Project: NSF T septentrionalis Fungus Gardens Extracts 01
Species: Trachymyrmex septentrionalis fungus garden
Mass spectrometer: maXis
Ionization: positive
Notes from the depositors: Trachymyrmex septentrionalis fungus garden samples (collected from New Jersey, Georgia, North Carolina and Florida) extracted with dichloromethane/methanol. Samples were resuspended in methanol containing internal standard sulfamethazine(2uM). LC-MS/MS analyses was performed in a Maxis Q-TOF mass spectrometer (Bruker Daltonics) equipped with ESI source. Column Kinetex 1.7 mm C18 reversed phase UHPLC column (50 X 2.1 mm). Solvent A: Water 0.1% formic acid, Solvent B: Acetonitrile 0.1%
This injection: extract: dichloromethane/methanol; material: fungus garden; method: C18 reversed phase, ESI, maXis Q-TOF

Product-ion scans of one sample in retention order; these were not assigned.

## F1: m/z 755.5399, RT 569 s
|Product m/z|RA|
|---:|---:|
|563.5025|100|
|564.5060|26|
|195.0014|24|
|617.5518|23|
|711.4864|21|
|712.5026|17|
|233.1775|15|
|591.5300|12|
|362.1708|11|
|320.1528|10|

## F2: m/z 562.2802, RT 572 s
|Product m/z|RA|
|---:|---:|
|247.2056|100|
|310.3101|45|
|282.2789|39|
|248.2088|21|
|562.2786|17|
|356.1135|14|
|395.2945|9|
|309.3272|7|
|281.2954|7|
|233.1531|5|

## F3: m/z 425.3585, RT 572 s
|Product m/z|RA|
|---:|---:|
|425.3578|100|
|191.1452|16|
|316.0773|12|
|314.1878|12|
|315.1887|11|
|342.2917|9|
|372.1490|9|
|258.1819|6|
|299.2022|6|
|311.2207|6|

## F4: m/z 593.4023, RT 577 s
|Product m/z|RA|
|---:|---:|
|593.4064|100|
|481.2758|27|
|533.3773|18|
|591.3800|17|
|213.0768|15|
|590.5585|12|
|479.2543|11|
|534.3802|10|
|185.0849|10|
|421.2624|9|

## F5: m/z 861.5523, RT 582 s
|Product m/z|RA|
|---:|---:|
|415.1740|100|
|471.2374|76|
|527.2997|70|
|528.3035|28|
|472.2385|28|
|563.2325|25|
|619.2903|20|
|416.1837|16|
|581.2382|13|
|675.3624|11|

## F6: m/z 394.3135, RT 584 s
|Product m/z|RA|
|---:|---:|
|392.3911|100|
|293.2830|23|
|310.3094|17|
|207.2066|12|
|275.2348|10|
|213.1543|10|
|224.2100|10|
|271.9868|10|
|212.1979|10|
|241.1960|10|

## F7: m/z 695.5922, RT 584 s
|Product m/z|RA|
|---:|---:|
|399.3255|100|
|695.5963|72|
|551.5133|50|
|431.3448|49|
|692.4748|45|
|577.5161|45|
|417.3359|41|
|363.2996|34|
|251.0913|31|
|677.4691|27|

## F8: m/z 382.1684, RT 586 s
|Product m/z|RA|
|---:|---:|
|199.9654|100|
|201.9612|17|
|200.9696|14|
|166.9824|8|
|165.9789|4|
|297.2994|4|
|340.3549|3|

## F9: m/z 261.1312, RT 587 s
|Product m/z|RA|
|---:|---:|
|261.1331|100|
|236.1847|11|
|179.1074|9|
|234.8976|9|
|233.9040|8|
|175.0862|7|
|169.0875|7|

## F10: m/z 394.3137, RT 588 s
|Product m/z|RA|
|---:|---:|
|392.3877|100|
|275.2720|20|
|199.9640|16|
|331.1867|14|
|192.1886|11|
|310.3142|11|
|279.0953|11|
|392.2681|11|
|170.9961|11|
|209.0878|10|

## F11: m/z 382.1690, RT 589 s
|Product m/z|RA|
|---:|---:|
|199.9658|100|
|201.9606|12|
|200.9666|10|
|166.9827|5|
|165.9777|4|

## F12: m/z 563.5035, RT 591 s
|Product m/z|RA|
|---:|---:|
|282.2784|100|
|310.3107|86|
|309.3269|37|
|561.4090|30|
|311.3166|26|
|299.2989|25|
|283.2749|22|
|190.1330|17|
|561.3198|15|
|313.2691|15|

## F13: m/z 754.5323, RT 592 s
|Product m/z|RA|
|---:|---:|
|563.5012|100|
|617.5556|54|
|591.5339|54|
|613.5146|51|
|564.5046|39|
|614.5200|36|
|711.4915|34|
|195.0037|28|
|592.5361|27|
|754.5430|24|

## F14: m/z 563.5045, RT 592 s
|Product m/z|RA|
|---:|---:|
|310.3114|100|
|282.2797|81|
|311.3137|21|
|309.3246|16|
|327.3334|16|
|300.3112|13|
|199.9690|12|
|248.1961|12|
|434.2688|11|
|328.2072|10|

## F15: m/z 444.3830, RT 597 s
|Product m/z|RA|
|---:|---:|
|256.2619|100|
|338.3417|91|
|339.3474|20|
|202.0788|12|
|309.2874|10|
|233.1997|9|
|442.7503|8|
|352.1859|6|
|309.2690|6|
|413.2240|6|

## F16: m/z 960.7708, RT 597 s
|Product m/z|RA|
|---:|---:|
|309.2776|100|
|310.2808|21|
|353.2964|4|
|449.9290|3|
|371.2348|3|
|255.2513|3|
|672.9599|3|
|828.0375|3|
|699.5525|3|

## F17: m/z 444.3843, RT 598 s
|Product m/z|RA|
|---:|---:|
|338.3426|100|
|256.2650|94|
|309.2780|46|
|339.3444|34|
|270.1073|16|
|310.2763|13|
|441.3193|11|
|297.2546|10|
|257.2685|10|
|257.2287|9|

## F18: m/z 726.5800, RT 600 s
|Product m/z|RA|
|---:|---:|
|583.4752|100|
|589.5166|56|
|196.0961|53|
|585.4800|44|
|234.1126|42|
|584.4675|41|
|262.1426|34|
|519.3748|28|
|563.5079|28|
|184.0959|27|

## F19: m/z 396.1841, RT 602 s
|Product m/z|RA|
|---:|---:|
|199.9654|100|
|394.3467|71|
|200.9678|12|
|165.9796|7|
|201.9682|7|
|200.0549|4|
|166.9903|4|
|201.0059|3|
|356.1165|3|
|275.2191|3|

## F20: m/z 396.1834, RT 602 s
|Product m/z|RA|
|---:|---:|
|199.9657|100|
|394.3455|63|
|201.9630|18|
|200.9677|14|
|166.9837|7|
|394.3961|5|
|191.0370|3|

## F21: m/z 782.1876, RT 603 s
|Product m/z|RA|
|---:|---:|
|782.1896|100|
|357.0695|76|
|356.0692|55|
|359.0261|54|
|299.0655|45|
|361.0243|42|
|358.0687|42|
|355.0687|36|
|720.5186|33|
|360.0281|32|

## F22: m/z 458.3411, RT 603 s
|Product m/z|RA|
|---:|---:|
|220.1118|100|
|221.1121|25|
|314.2850|10|
|315.2926|8|
|375.2371|7|
|259.2302|7|
|458.3412|7|
|219.1054|5|
|203.1419|5|
|291.2505|4|

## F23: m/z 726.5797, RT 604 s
|Product m/z|RA|
|---:|---:|
|583.4728|100|
|234.1111|71|
|196.0958|63|
|589.5198|51|
|563.5052|40|
|585.4797|36|
|235.1137|30|
|182.0799|30|
|521.4009|26|
|586.4918|25|

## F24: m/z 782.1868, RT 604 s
|Product m/z|RA|
|---:|---:|
|782.1856|100|
|357.0674|77|
|356.0685|60|
|355.0681|54|
|299.0611|51|
|358.0685|47|
|590.5163|35|
|720.5247|34|
|705.5308|34|
|719.5206|33|

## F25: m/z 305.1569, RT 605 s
|Product m/z|RA|
|---:|---:|
|305.1567|100|
|188.1498|12|
|303.2435|10|
|286.2379|9|
|280.1796|8|
|246.1948|7|
|215.1017|7|
|253.9141|6|

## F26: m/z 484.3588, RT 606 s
|Product m/z|RA|
|---:|---:|
|220.1103|100|
|221.1141|23|
|207.1124|18|
|464.3891|16|
|285.3089|13|
|481.2018|12|
|249.1413|12|
|203.1236|11|
|244.1721|11|
|455.4424|10|

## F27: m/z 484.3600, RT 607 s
|Product m/z|RA|
|---:|---:|
|220.1112|100|
|298.2156|20|
|221.1119|19|
|408.3385|19|
|211.1734|17|
|241.8777|16|
|300.1745|15|
|207.1177|15|
|464.4027|15|
|302.1513|13|

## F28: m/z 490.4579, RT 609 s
|Product m/z|RA|
|---:|---:|
|284.2946|100|
|420.4218|58|
|364.3622|43|
|285.2973|38|
|421.4232|21|
|365.3631|20|
|490.4605|14|
|182.1910|14|
|252.2306|9|
|283.2897|9|

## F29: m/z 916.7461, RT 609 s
|Product m/z|RA|
|---:|---:|
|309.2783|100|
|310.2826|17|
|838.5947|4|
|916.7418|3|

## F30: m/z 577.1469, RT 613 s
|Product m/z|RA|
|---:|---:|
|410.1607|100|
|187.1103|29|
|411.1654|28|
|243.1764|19|
|354.0957|18|
|412.1573|17|
|261.1284|9|
|215.1783|8|
|382.1652|8|
|244.1835|6|

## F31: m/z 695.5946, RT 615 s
|Product m/z|RA|
|---:|---:|
|577.5187|100|
|535.4748|82|
|536.4728|50|
|399.3257|49|
|677.4797|39|
|385.3033|37|
|551.3364|37|
|453.2261|36|
|377.3115|34|
|599.4940|33|

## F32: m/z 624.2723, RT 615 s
|Product m/z|RA|
|---:|---:|
|624.2759|100|
|568.2100|59|
|512.1470|31|
|361.1486|31|
|417.2030|26|
|569.2090|21|
|621.4193|20|
|300.2883|17|
|570.2080|17|
|289.0926|15|

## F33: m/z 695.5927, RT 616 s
|Product m/z|RA|
|---:|---:|
|535.4719|100|
|557.4468|78|
|695.5886|67|
|577.5142|57|
|399.3212|50|
|599.5015|37|
|558.4468|27|
|575.4984|23|
|400.3249|22|
|677.4659|22|

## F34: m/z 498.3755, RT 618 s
|Product m/z|RA|
|---:|---:|
|207.1166|100|
|213.0528|18|
|175.0167|17|
|496.5078|16|
|403.1307|15|
|457.8844|14|
|189.1743|14|
|367.2967|14|
|366.3657|13|
|301.1847|12|

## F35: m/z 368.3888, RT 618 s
|Product m/z|RA|
|---:|---:|
|368.3907|100|
|284.2932|60|
|312.3212|25|
|285.2977|25|
|286.3007|6|
|200.9697|5|
|271.2416|5|
|366.3688|5|
|172.1675|5|
|199.9636|4|

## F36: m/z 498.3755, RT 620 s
|Product m/z|RA|
|---:|---:|
|207.1158|100|
|208.1173|23|
|241.1050|15|
|187.0587|11|
|207.1438|10|
|496.5060|10|
|320.2390|9|
|263.0637|9|
|193.0971|9|
|198.9951|8|

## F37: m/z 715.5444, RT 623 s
|Product m/z|RA|
|---:|---:|
|713.4677|100|
|225.0924|71|
|227.1055|31|
|577.5161|28|
|226.0979|25|
|467.2336|22|
|712.4039|21|
|713.5718|18|
|603.4868|18|
|265.1259|18|

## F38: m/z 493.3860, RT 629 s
|Product m/z|RA|
|---:|---:|
|381.2605|100|
|493.3867|86|
|269.1343|34|
|382.2584|20|
|477.3055|6|
|223.1334|4|
|411.7987|4|
|307.1112|4|
|383.3662|4|
|468.3824|4|

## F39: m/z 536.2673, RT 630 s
|Product m/z|RA|
|---:|---:|
|295.2098|100|
|296.2110|47|
|282.2787|46|
|313.2229|25|
|369.2759|23|
|283.2851|19|
|239.1466|17|
|230.0671|16|
|534.5020|15|
|243.1396|13|

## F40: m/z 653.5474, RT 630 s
|Product m/z|RA|
|---:|---:|
|264.1224|100|
|262.1070|53|
|282.1316|29|
|192.1376|20|
|544.3670|15|
|220.0992|13|
|351.3007|12|
|596.3864|11|
|509.4537|10|
|263.1118|10|

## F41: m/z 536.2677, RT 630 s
|Product m/z|RA|
|---:|---:|
|295.2096|100|
|273.1802|33|
|282.2766|19|
|296.2121|17|
|369.2824|15|
|225.1310|14|
|313.2246|14|
|211.1526|11|
|370.2794|10|
|243.2184|10|

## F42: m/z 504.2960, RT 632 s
|Product m/z|RA|
|---:|---:|
|167.9948|100|
|245.2227|32|
|457.2918|32|
|263.2360|31|
|284.2969|23|
|168.0309|20|
|448.4795|18|
|501.3695|18|
|337.0458|17|
|324.2717|16|

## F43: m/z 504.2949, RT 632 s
|Product m/z|RA|
|---:|---:|
|167.9964|100|
|268.2975|31|
|502.3365|24|
|170.0015|19|
|199.0947|18|
|240.1684|14|
|247.2307|13|
|270.3182|13|
|501.9749|13|
|389.0237|12|

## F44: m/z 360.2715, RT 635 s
|Product m/z|RA|
|---:|---:|
|360.2732|100|
|223.1017|5|
|211.1450|3|
|327.1541|2|
|287.2019|2|

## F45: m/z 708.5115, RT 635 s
|Product m/z|RA|
|---:|---:|
|691.4874|100|
|692.4878|60|
|565.3420|53|
|566.3509|21|
|706.5268|20|
|705.4459|16|
|439.2036|16|
|453.2117|14|
|580.3607|13|
|590.5162|11|

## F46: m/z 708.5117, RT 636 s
|Product m/z|RA|
|---:|---:|
|691.4849|100|
|692.4959|30|
|565.3508|29|
|706.5245|28|
|566.3435|21|
|579.3617|18|
|705.4458|16|
|693.4880|12|
|439.1992|11|
|706.4429|11|

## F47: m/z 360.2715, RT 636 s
|Product m/z|RA|
|---:|---:|
|360.2712|100|
|253.2617|6|
|358.1891|6|
|119.9321|4|
|181.0556|4|
|187.0143|3|
|197.1191|2|

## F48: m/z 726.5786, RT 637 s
|Product m/z|RA|
|---:|---:|
|234.1094|100|
|561.4851|40|
|196.0944|36|
|603.5310|30|
|236.1190|29|
|235.0991|28|
|250.1408|26|
|228.0834|26|
|625.5102|26|
|724.4789|24|

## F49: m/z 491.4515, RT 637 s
|Product m/z|RA|
|---:|---:|
|284.2949|100|
|366.3715|84|
|240.2710|20|
|367.3744|19|
|363.2337|15|
|285.2949|13|
|368.3972|11|
|491.4550|11|
|285.8099|10|
|308.2269|10|

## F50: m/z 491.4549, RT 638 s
|Product m/z|RA|
|---:|---:|
|284.2938|100|
|366.3700|68|
|381.8121|28|
|489.3102|18|
|367.3802|18|
|307.0984|14|
|342.8120|14|
|318.7932|12|
|355.1565|12|
|489.5021|9|

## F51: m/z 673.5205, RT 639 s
|Product m/z|RA|
|---:|---:|
|535.4705|100|
|337.2341|33|
|177.0901|32|
|536.4744|23|
|193.1214|19|
|265.1776|13|
|497.3999|12|
|280.2675|11|
|425.3187|10|
|543.2664|10|

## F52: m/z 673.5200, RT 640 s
|Product m/z|RA|
|---:|---:|
|535.4709|100|
|337.2368|29|
|177.0899|18|
|536.4764|11|
|193.1171|7|
|338.2404|6|
|576.5115|5|
|550.4873|5|
|629.4102|5|
|265.1742|4|

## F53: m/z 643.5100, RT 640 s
|Product m/z|RA|
|---:|---:|
|337.2334|100|
|193.1191|74|
|177.0877|55|
|497.3746|38|
|353.2619|21|
|298.2780|19|
|640.5499|18|
|505.3331|17|
|209.1550|17|
|338.2339|16|

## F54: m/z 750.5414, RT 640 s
|Product m/z|RA|
|---:|---:|
|691.4869|100|
|692.4831|82|
|563.4969|81|
|733.5378|58|
|565.3423|56|
|734.5241|45|
|591.5269|38|
|564.5096|36|
|453.2083|34|
|593.3713|34|

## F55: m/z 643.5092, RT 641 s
|Product m/z|RA|
|---:|---:|
|337.2312|100|
|177.0879|54|
|193.1202|48|
|497.3769|38|
|178.0914|34|
|209.1494|30|
|498.3884|21|
|385.3158|20|
|370.3167|19|
|349.2853|15|

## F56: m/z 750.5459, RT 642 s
|Product m/z|RA|
|---:|---:|
|563.5018|100|
|691.4858|99|
|733.5312|54|
|692.4880|45|
|453.2185|33|
|734.5266|31|
|579.3649|27|
|565.3414|24|
|607.3987|21|
|564.5021|19|

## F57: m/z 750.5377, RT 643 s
|Product m/z|RA|
|---:|---:|
|691.4803|100|
|563.5043|82|
|733.5327|59|
|692.4868|54|
|565.3400|44|
|564.5153|34|
|613.5236|29|
|734.5435|26|
|579.3626|21|
|566.3362|18|

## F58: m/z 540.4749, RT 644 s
|Product m/z|RA|
|---:|---:|
|540.4730|100|
|282.2725|11|
|257.2379|11|
|538.5214|11|
|296.2996|10|
|313.2878|7|
|269.1807|7|
|281.2943|7|
|283.2887|6|
|382.2748|5|

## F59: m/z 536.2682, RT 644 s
|Product m/z|RA|
|---:|---:|
|282.2801|100|
|280.2596|51|
|295.2056|38|
|283.2818|30|
|281.2643|26|
|299.3075|24|
|183.1226|23|
|243.2085|22|
|534.4703|22|
|298.2737|22|

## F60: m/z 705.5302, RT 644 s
|Product m/z|RA|
|---:|---:|
|691.4893|100|
|565.3436|62|
|692.4943|40|
|705.5370|32|
|579.3605|22|
|453.2223|22|
|562.4921|19|
|327.0746|18|
|563.4968|17|
|561.4929|14|

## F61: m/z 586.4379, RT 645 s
|Product m/z|RA|
|---:|---:|
|474.3130|100|
|530.3701|27|
|475.3120|25|
|418.2497|22|
|531.3674|13|
|586.4403|6|
|419.2557|5|
|362.1811|5|

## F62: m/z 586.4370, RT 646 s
|Product m/z|RA|
|---:|---:|
|474.3139|100|
|475.3159|61|
|418.2526|47|
|530.3706|43|
|531.3766|31|
|476.3140|14|
|282.1669|8|
|541.9977|8|
|317.1702|7|
|320.3010|7|

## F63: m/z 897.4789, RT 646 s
|Product m/z|RA|
|---:|---:|
|563.2267|100|
|619.2935|45|
|675.3517|40|
|564.2300|34|
|620.2928|20|
|676.3662|19|
|565.2357|12|
|732.4186|8|
|471.2393|6|
|731.4008|6|

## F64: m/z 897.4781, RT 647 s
|Product m/z|RA|
|---:|---:|
|563.2269|100|
|619.2868|69|
|564.2300|56|
|675.3404|50|
|676.3648|35|
|620.2952|25|
|415.1727|22|
|471.2318|22|
|621.3019|16|
|731.4268|16|

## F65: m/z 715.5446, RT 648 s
|Product m/z|RA|
|---:|---:|
|713.4628|100|
|294.1449|9|
|589.7457|9|
|679.6475|8|
|205.1952|8|
|225.0863|8|
|293.1571|7|
|187.0724|7|
|713.5740|6|
|637.5478|6|

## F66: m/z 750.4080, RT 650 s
|Product m/z|RA|
|---:|---:|
|709.3802|100|
|711.3782|53|
|710.3792|44|
|712.3807|18|
|691.4866|6|
|563.5068|5|
|579.3636|4|
|733.5383|4|

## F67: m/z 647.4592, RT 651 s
|Product m/z|RA|
|---:|---:|
|647.4625|100|
|441.2922|23|
|442.2946|12|
|347.1726|9|
|644.6024|9|
|385.2268|9|
|368.3540|7|
|645.5297|7|
|327.3371|7|
|291.1291|7|

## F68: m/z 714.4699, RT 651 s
|Product m/z|RA|
|---:|---:|
|714.4731|100|
|309.2767|6|
|461.2985|6|
|281.0583|6|
|354.3216|6|
|577.5099|6|
|327.1715|5|
|220.1089|5|
|529.2445|5|
|231.2142|5|

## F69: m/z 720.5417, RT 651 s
|Product m/z|RA|
|---:|---:|
|720.5415|100|
|608.4112|59|
|705.5040|50|
|579.3562|34|
|453.2169|20|
|278.1351|17|
|706.5101|16|
|577.5306|15|
|603.5306|15|
|717.5357|15|

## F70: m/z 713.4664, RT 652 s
|Product m/z|RA|
|---:|---:|
|713.4662|100|
|693.4860|7|
|225.0866|5|
|183.0828|5|
|709.5541|4|
|283.2659|4|
|710.4951|4|
|309.2802|4|
|674.4053|3|
|571.4741|3|

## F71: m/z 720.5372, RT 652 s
|Product m/z|RA|
|---:|---:|
|720.5359|100|
|705.4892|73|
|608.4220|46|
|453.2247|35|
|579.3616|27|
|609.4163|27|
|436.2600|19|
|706.5029|18|
|718.5676|17|
|625.5209|16|

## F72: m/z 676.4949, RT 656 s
|Product m/z|RA|
|---:|---:|
|535.4705|100|
|536.4709|36|
|563.5039|21|
|311.2562|19|
|239.2331|14|
|575.4979|14|
|619.5142|14|
|564.5111|11|
|674.5566|10|
|607.3923|10|

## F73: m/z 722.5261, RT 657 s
|Product m/z|RA|
|---:|---:|
|705.5075|100|
|579.3640|89|
|453.2163|39|
|720.5339|34|
|706.5101|32|
|580.3630|28|
|720.4555|27|
|719.4617|17|
|707.4915|15|
|609.4215|14|

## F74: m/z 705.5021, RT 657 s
|Product m/z|RA|
|---:|---:|
|565.3406|100|
|691.4843|97|
|705.5013|86|
|579.3538|73|
|580.3619|63|
|327.0793|62|
|355.0680|52|
|703.5688|43|
|692.4883|39|
|453.2156|34|

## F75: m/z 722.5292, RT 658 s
|Product m/z|RA|
|---:|---:|
|705.4976|100|
|579.3560|60|
|706.5090|57|
|720.5425|30|
|453.2227|28|
|608.4268|20|
|580.3662|19|
|720.4402|17|
|581.3733|16|
|327.0714|12|

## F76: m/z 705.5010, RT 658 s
|Product m/z|RA|
|---:|---:|
|691.4874|100|
|579.3577|96|
|705.5058|65|
|565.3426|54|
|453.2162|47|
|580.3633|44|
|692.5029|26|
|327.0743|22|
|703.4996|22|
|589.5118|21|

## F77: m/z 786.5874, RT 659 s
|Product m/z|RA|
|---:|---:|
|786.5805|100|
|727.4824|14|
|784.5649|12|
|674.4507|11|
|783.5128|9|
|546.4795|9|
|257.1431|8|
|502.3121|8|
|304.1352|7|
|311.2781|7|

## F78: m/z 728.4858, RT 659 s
|Product m/z|RA|
|---:|---:|
|728.4867|100|
|591.5318|26|
|670.4071|12|
|726.4686|8|
|196.0993|7|
|239.2439|7|
|234.1107|7|
|725.4683|7|
|419.2476|6|
|725.5518|6|

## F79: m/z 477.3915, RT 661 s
|Product m/z|RA|
|---:|---:|
|477.3915|100|
|424.2018|11|
|429.3013|11|
|261.2550|9|
|402.0543|9|
|246.0174|8|
|347.1932|7|
|285.0165|6|
|474.3334|5|

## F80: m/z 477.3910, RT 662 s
|Product m/z|RA|
|---:|---:|
|477.3947|100|
|224.2100|22|
|172.0984|18|
|283.0290|18|
|392.4135|14|
|355.2188|12|
|225.0410|11|
|417.2532|8|
|415.0009|7|
|223.0664|7|

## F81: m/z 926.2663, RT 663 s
|Product m/z|RA|
|---:|---:|
|355.0694|100|
|922.0106|96|
|923.0245|31|
|356.0658|28|
|357.0657|23|
|299.0739|23|
|358.0653|21|
|431.0996|19|
|372.1009|17|
|300.0629|15|

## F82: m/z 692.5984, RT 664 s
|Product m/z|RA|
|---:|---:|
|689.4970|100|
|690.5021|69|
|577.3698|25|
|579.3791|23|
|377.3209|21|
|399.3237|14|
|565.3439|12|
|578.3686|11|
|359.3091|10|
|692.5984|10|

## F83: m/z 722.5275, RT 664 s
|Product m/z|RA|
|---:|---:|
|705.4995|100|
|579.3571|76|
|706.5037|65|
|453.2182|28|
|580.3616|26|
|327.0766|16|
|707.5080|15|
|581.3622|11|
|454.2220|7|
|720.4589|7|

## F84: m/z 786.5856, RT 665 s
|Product m/z|RA|
|---:|---:|
|786.5881|100|
|728.4662|32|
|727.4736|29|
|784.5628|25|
|721.4701|22|
|207.0930|21|
|305.1758|21|
|228.1385|19|
|562.3452|18|
|278.1977|17|

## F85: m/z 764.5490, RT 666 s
|Product m/z|RA|
|---:|---:|
|706.5103|100|
|705.5072|99|
|579.3613|51|
|383.1432|38|
|305.0936|34|
|279.0784|32|
|424.2587|30|
|710.5491|28|
|554.4085|25|
|580.3694|22|

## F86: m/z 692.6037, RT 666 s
|Product m/z|RA|
|---:|---:|
|689.4999|100|
|690.5004|60|
|377.3113|37|
|689.5654|36|
|395.3381|29|
|575.4957|27|
|399.3182|25|
|690.5593|24|
|577.3716|21|
|576.4970|21|

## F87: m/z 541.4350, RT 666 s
|Product m/z|RA|
|---:|---:|
|401.2755|100|
|541.4418|95|
|261.1278|31|
|402.2765|15|
|262.1223|12|
|419.2972|10|
|307.0442|9|
|282.2749|8|
|474.4666|8|
|527.3636|7|

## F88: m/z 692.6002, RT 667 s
|Product m/z|RA|
|---:|---:|
|689.5626|100|
|579.3738|87|
|690.5013|86|
|577.3779|84|
|689.4946|80|
|377.3176|69|
|395.3213|64|
|379.3016|58|
|578.3679|47|
|577.5107|43|

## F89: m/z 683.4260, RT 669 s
|Product m/z|RA|
|---:|---:|
|683.4174|100|
|563.5025|82|
|495.2504|77|
|681.5732|69|
|453.2289|67|
|384.3276|59|
|573.4902|56|
|386.2834|52|
|557.3035|52|
|579.3644|52|

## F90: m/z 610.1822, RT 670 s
|Product m/z|RA|
|---:|---:|
|355.0692|100|
|299.0624|43|
|285.0069|41|
|356.0705|38|
|239.0949|30|
|281.0511|20|
|418.9915|19|
|266.9986|19|
|357.0676|17|
|400.9863|13|

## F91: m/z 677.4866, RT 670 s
|Product m/z|RA|
|---:|---:|
|535.4734|100|
|563.5172|36|
|619.5271|30|
|675.5705|27|
|341.3581|21|
|405.3507|19|
|563.4918|18|
|396.3070|17|
|423.3680|17|
|217.1606|16|

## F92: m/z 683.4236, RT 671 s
|Product m/z|RA|
|---:|---:|
|563.4992|100|
|557.2851|41|
|453.2191|38|
|607.3868|36|
|579.3564|34|
|327.0770|33|
|683.4247|31|
|681.5656|30|
|605.3739|30|
|454.2203|29|

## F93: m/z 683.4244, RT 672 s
|Product m/z|RA|
|---:|---:|
|563.5060|100|
|327.0763|72|
|479.2358|69|
|683.4233|66|
|605.3744|63|
|385.3040|62|
|585.4795|56|
|353.0924|55|
|579.3735|53|
|495.2583|47|

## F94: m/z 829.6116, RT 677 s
|Product m/z|RA|
|---:|---:|
|829.6105|100|
|705.4926|37|
|551.2385|25|
|345.2057|19|
|782.4080|19|
|596.0566|17|
|573.3751|17|
|774.5333|17|
|684.4256|16|
|769.5448|15|

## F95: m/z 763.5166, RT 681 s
|Product m/z|RA|
|---:|---:|
|705.5051|100|
|579.3563|49|
|706.5013|34|
|495.2603|21|
|453.2173|19|
|664.3304|18|
|580.3569|16|
|707.5084|13|
|551.3279|12|
|664.4601|11|

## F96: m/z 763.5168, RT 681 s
|Product m/z|RA|
|---:|---:|
|705.4967|100|
|579.3557|85|
|664.3148|39|
|706.5076|39|
|707.5198|31|
|581.3675|23|
|607.3857|21|
|453.2786|21|
|727.4771|20|
|580.3578|19|

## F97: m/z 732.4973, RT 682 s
|Product m/z|RA|
|---:|---:|
|729.4955|100|
|728.4891|45|
|730.4896|26|
|551.3284|21|
|495.2684|20|
|607.3900|15|
|688.4533|14|
|591.5399|14|
|552.3269|10|
|215.0484|8|

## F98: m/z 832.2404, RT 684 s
|Product m/z|RA|
|---:|---:|
|355.0682|100|
|239.0950|54|
|299.0613|43|
|359.0304|29|
|356.0674|28|
|281.0497|25|
|240.0924|24|
|429.0851|19|
|221.0845|18|
|373.0736|17|

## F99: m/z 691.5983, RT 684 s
|Product m/z|RA|
|---:|---:|
|689.5684|100|
|688.5572|86|
|688.4454|31|
|413.3401|27|
|395.3234|26|
|687.4323|23|
|377.3153|22|
|279.2654|19|
|241.0270|16|
|411.3446|15|

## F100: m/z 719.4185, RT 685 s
|Product m/z|RA|
|---:|---:|
|705.5017|100|
|579.3583|50|
|453.2184|27|
|706.4987|19|
|719.4138|14|
|580.3664|13|
|327.0787|10|
|551.3218|4|
|454.2175|4|
